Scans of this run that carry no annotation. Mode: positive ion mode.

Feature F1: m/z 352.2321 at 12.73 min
281.189 / 1.00
201.126 / 0.55
263.177 / 0.30
299.201 / 0.25
282.192 / 0.24
253.195 / 0.22
183.113 / 0.10
225.124 / 0.09
171.115 / 0.08
202.130 / 0.08
173.095 / 0.08
81.070 / 0.07
217.125 / 0.07
271.201 / 0.06
300.198 / 0.06
173.128 / 0.06
197.129 / 0.05
264.182 / 0.05

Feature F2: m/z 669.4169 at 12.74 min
299.200 / 1.00
335.220 / 0.67
281.189 / 0.57
300.202 / 0.18
336.223 / 0.13
301.213 / 0.12
282.193 / 0.10
317.209 / 0.07
201.127 / 0.05
337.233 / 0.04

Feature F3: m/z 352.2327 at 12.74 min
281.189 / 1.00
201.126 / 0.51
263.179 / 0.32
253.195 / 0.21
299.201 / 0.19
282.192 / 0.19
217.121 / 0.12
225.123 / 0.07
264.180 / 0.07
300.204 / 0.07
81.068 / 0.07
271.206 / 0.07
199.109 / 0.07
221.130 / 0.07
183.117 / 0.06
173.095 / 0.06
171.117 / 0.06
197.132 / 0.06

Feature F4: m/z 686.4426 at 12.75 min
335.221 / 1.00
299.199 / 0.31
336.224 / 0.20
352.247 / 0.12
281.188 / 0.12
300.201 / 0.07

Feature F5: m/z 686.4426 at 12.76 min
335.220 / 1.00
299.200 / 0.32
336.223 / 0.23
281.189 / 0.12
352.248 / 0.12
300.204 / 0.06

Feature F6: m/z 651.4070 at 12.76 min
281.189 / 1.00
299.199 / 0.90
282.192 / 0.24
201.124 / 0.23
300.205 / 0.17
263.178 / 0.12
253.192 / 0.09
335.220 / 0.08
317.208 / 0.05
217.124 / 0.05
301.208 / 0.04

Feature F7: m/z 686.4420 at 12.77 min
335.220 / 1.00
299.199 / 0.31
336.223 / 0.18
352.248 / 0.13
281.187 / 0.10
300.205 / 0.06

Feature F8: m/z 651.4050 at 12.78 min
281.188 / 1.00
299.198 / 0.74
282.192 / 0.22
300.200 / 0.20
201.125 / 0.17
263.176 / 0.10
253.193 / 0.07
283.197 / 0.05
264.189 / 0.04
317.206 / 0.04

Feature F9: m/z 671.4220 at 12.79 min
299.200 / 1.00
335.219 / 0.62
281.190 / 0.59
301.213 / 0.39
300.202 / 0.36
336.224 / 0.19
282.194 / 0.18
337.233 / 0.09
302.213 / 0.09
283.204 / 0.08
201.127 / 0.06
317.212 / 0.06
159.114 / 0.05
318.206 / 0.04
319.226 / 0.04

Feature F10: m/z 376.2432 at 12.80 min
302.184 / 1.00
292.199 / 0.56
293.183 / 0.49
209.131 / 0.33
303.196 / 0.22
294.198 / 0.18
210.134 / 0.16
275.180 / 0.14
358.256 / 0.10
359.246 / 0.09
125.073 / 0.08

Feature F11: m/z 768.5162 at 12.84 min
376.258 / 1.00
393.286 / 0.68
377.256 / 0.25
394.279 / 0.18

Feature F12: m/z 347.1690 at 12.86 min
231.100 / 1.00
315.157 / 0.69
232.106 / 0.52
257.114 / 0.33
107.083 / 0.19
244.107 / 0.18
245.116 / 0.17
203.102 / 0.15
239.109 / 0.14
229.084 / 0.13
316.174 / 0.12
159.079 / 0.10
272.135 / 0.10
271.125 / 0.10
287.214 / 0.09
185.095 / 0.09
206.092 / 0.08
81.069 / 0.08

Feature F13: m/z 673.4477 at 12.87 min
301.214 / 1.00
319.224 / 0.25
302.219 / 0.20
299.201 / 0.09
320.230 / 0.09
131.084 / 0.08
335.216 / 0.07
273.219 / 0.06
283.205 / 0.06
281.190 / 0.05
275.202 / 0.04

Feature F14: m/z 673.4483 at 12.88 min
301.215 / 1.00
319.226 / 0.22
302.219 / 0.18
273.221 / 0.07
320.231 / 0.06
299.196 / 0.06
131.086 / 0.06
283.210 / 0.05
275.200 / 0.04

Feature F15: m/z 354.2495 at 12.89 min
301.216 / 1.00
145.099 / 0.32
275.199 / 0.26
281.190 / 0.22
159.116 / 0.19
161.130 / 0.19
255.208 / 0.18
131.085 / 0.18
81.067 / 0.17
273.217 / 0.17
173.130 / 0.16
203.145 / 0.14
283.208 / 0.13
187.150 / 0.13
302.220 / 0.13
207.136 / 0.13
199.150 / 0.12
201.126 / 0.11

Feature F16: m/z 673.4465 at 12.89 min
301.215 / 1.00
319.226 / 0.26
302.218 / 0.21
131.086 / 0.07
283.204 / 0.06
299.202 / 0.05
273.215 / 0.05
275.201 / 0.05
320.229 / 0.05

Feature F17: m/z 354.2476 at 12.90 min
301.216 / 1.00
275.196 / 0.27
131.084 / 0.24
145.099 / 0.22
203.142 / 0.20
302.217 / 0.20
95.083 / 0.17
255.209 / 0.16
282.193 / 0.16
185.135 / 0.15
283.204 / 0.15
133.097 / 0.14
159.123 / 0.14
281.187 / 0.14
273.228 / 0.13
105.072 / 0.13
109.102 / 0.13
161.129 / 0.12

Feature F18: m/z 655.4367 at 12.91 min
301.216 / 1.00
255.210 / 0.26
302.219 / 0.22
299.207 / 0.16
143.085 / 0.15
189.089 / 0.15
283.202 / 0.15
319.224 / 0.13
287.233 / 0.13
245.158 / 0.11
159.116 / 0.10
303.224 / 0.08
179.105 / 0.08
300.198 / 0.08
199.151 / 0.08
317.209 / 0.08
69.069 / 0.07
265.194 / 0.07

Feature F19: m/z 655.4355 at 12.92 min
301.215 / 1.00
255.209 / 0.43
283.206 / 0.32
302.217 / 0.28
143.083 / 0.26
189.088 / 0.24
319.226 / 0.18
173.128 / 0.18
281.189 / 0.15
299.198 / 0.15
219.131 / 0.14
335.227 / 0.13
321.237 / 0.13
159.110 / 0.12
199.147 / 0.11
137.133 / 0.11
284.206 / 0.11
256.217 / 0.09

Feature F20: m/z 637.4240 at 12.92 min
255.208 / 1.00
301.213 / 0.97
189.091 / 0.38
143.085 / 0.37
301.260 / 0.32
283.202 / 0.30
137.131 / 0.29
245.153 / 0.27
173.138 / 0.25
199.148 / 0.20
175.072 / 0.19
123.116 / 0.17
284.216 / 0.17
219.135 / 0.16
319.222 / 0.16
302.216 / 0.16
303.237 / 0.15
256.211 / 0.15

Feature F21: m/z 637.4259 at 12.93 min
301.215 / 1.00
255.211 / 0.67
143.085 / 0.53
189.090 / 0.34
245.154 / 0.23
283.204 / 0.22
199.146 / 0.21
302.218 / 0.21
173.134 / 0.17
137.131 / 0.13
159.117 / 0.13
157.102 / 0.12
205.121 / 0.12
109.102 / 0.12
256.208 / 0.12
95.083 / 0.10
319.228 / 0.10
123.117 / 0.09

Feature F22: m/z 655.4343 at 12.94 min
301.215 / 1.00
302.216 / 0.22
255.214 / 0.20
159.115 / 0.14
189.091 / 0.13
319.224 / 0.12
299.201 / 0.12
143.087 / 0.11
283.205 / 0.09
245.157 / 0.08
281.186 / 0.08
173.133 / 0.08
265.192 / 0.08
131.086 / 0.07
256.212 / 0.07
199.144 / 0.06
219.134 / 0.06
335.215 / 0.06

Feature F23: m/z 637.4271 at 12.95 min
301.215 / 1.00
255.209 / 0.60
143.085 / 0.40
189.090 / 0.29
245.152 / 0.22
283.205 / 0.21
302.219 / 0.19
173.132 / 0.19
256.213 / 0.16
199.147 / 0.16
137.132 / 0.11
159.115 / 0.11
219.137 / 0.11
319.224 / 0.10
109.101 / 0.10
131.085 / 0.09
157.101 / 0.09
175.075 / 0.09

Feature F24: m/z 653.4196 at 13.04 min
335.221 / 1.00
301.215 / 0.60
299.202 / 0.54
317.212 / 0.31
281.186 / 0.17
271.199 / 0.15
336.227 / 0.14
255.215 / 0.13
145.106 / 0.11
300.209 / 0.11
283.204 / 0.10
302.214 / 0.10
205.085 / 0.09
319.216 / 0.08
159.115 / 0.08
189.092 / 0.08
318.218 / 0.08
273.202 / 0.07

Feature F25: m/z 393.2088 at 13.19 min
376.259 / 1.00
95.049 / 0.41
377.265 / 0.35
191.144 / 0.34
297.172 / 0.29
201.128 / 0.28
219.149 / 0.27
209.149 / 0.18
133.101 / 0.15
175.143 / 0.11
95.085 / 0.09
202.134 / 0.08
83.046 / 0.08
315.188 / 0.07
141.056 / 0.06
151.120 / 0.06
251.151 / 0.06
220.145 / 0.06

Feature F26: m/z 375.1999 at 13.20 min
95.048 / 1.00
83.049 / 0.56
201.126 / 0.45
191.144 / 0.27
315.195 / 0.22
67.052 / 0.22
202.131 / 0.21
302.182 / 0.18
173.131 / 0.13
297.190 / 0.12
133.100 / 0.11
175.149 / 0.11
269.202 / 0.09
119.085 / 0.08
233.150 / 0.08
113.097 / 0.08
147.080 / 0.08
93.076 / 0.08

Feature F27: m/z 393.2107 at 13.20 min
376.264 / 1.00
191.140 / 0.81
219.137 / 0.57
95.051 / 0.53
297.169 / 0.46
201.129 / 0.43
119.084 / 0.36
192.147 / 0.28
377.264 / 0.27
220.134 / 0.26
175.152 / 0.25
133.101 / 0.25
83.048 / 0.18
251.160 / 0.16
255.157 / 0.15
202.130 / 0.14
67.052 / 0.12
220.172 / 0.12

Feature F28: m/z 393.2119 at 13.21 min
376.256 / 1.00
191.144 / 0.80
219.139 / 0.71
297.169 / 0.67
95.049 / 0.64
201.127 / 0.58
175.148 / 0.38
119.084 / 0.28
377.259 / 0.28
133.101 / 0.26
113.094 / 0.25
255.157 / 0.25
192.146 / 0.18
251.169 / 0.18
315.193 / 0.17
173.134 / 0.14
202.135 / 0.14
83.047 / 0.13

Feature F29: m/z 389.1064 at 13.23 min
374.093 / 1.00
356.086 / 0.75
373.090 / 0.52
359.075 / 0.47
331.082 / 0.33
325.070 / 0.32
357.088 / 0.30
375.099 / 0.24
313.073 / 0.17
341.060 / 0.15
343.077 / 0.14
360.075 / 0.13
328.093 / 0.12
356.256 / 0.12
329.119 / 0.10
326.062 / 0.09
373.296 / 0.09
163.107 / 0.08

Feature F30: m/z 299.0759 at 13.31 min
266.057 / 1.00
238.061 / 0.54
284.066 / 0.46
159.117 / 0.27
267.058 / 0.16
145.102 / 0.16
199.150 / 0.13
131.085 / 0.13
105.069 / 0.13
143.084 / 0.10
81.069 / 0.10
239.065 / 0.10
157.101 / 0.10
187.145 / 0.09
95.086 / 0.09
173.131 / 0.09
185.134 / 0.08
285.072 / 0.08

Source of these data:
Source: Eremophila flabellata
Acquired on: micrOTOF-Q II
Preparation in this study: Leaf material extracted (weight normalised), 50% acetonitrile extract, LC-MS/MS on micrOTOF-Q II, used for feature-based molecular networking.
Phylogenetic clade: h12
Material: leaf extract
Setting: eremean
Project: Plant tribe Myoporeae: 291 species and subspecies
Repository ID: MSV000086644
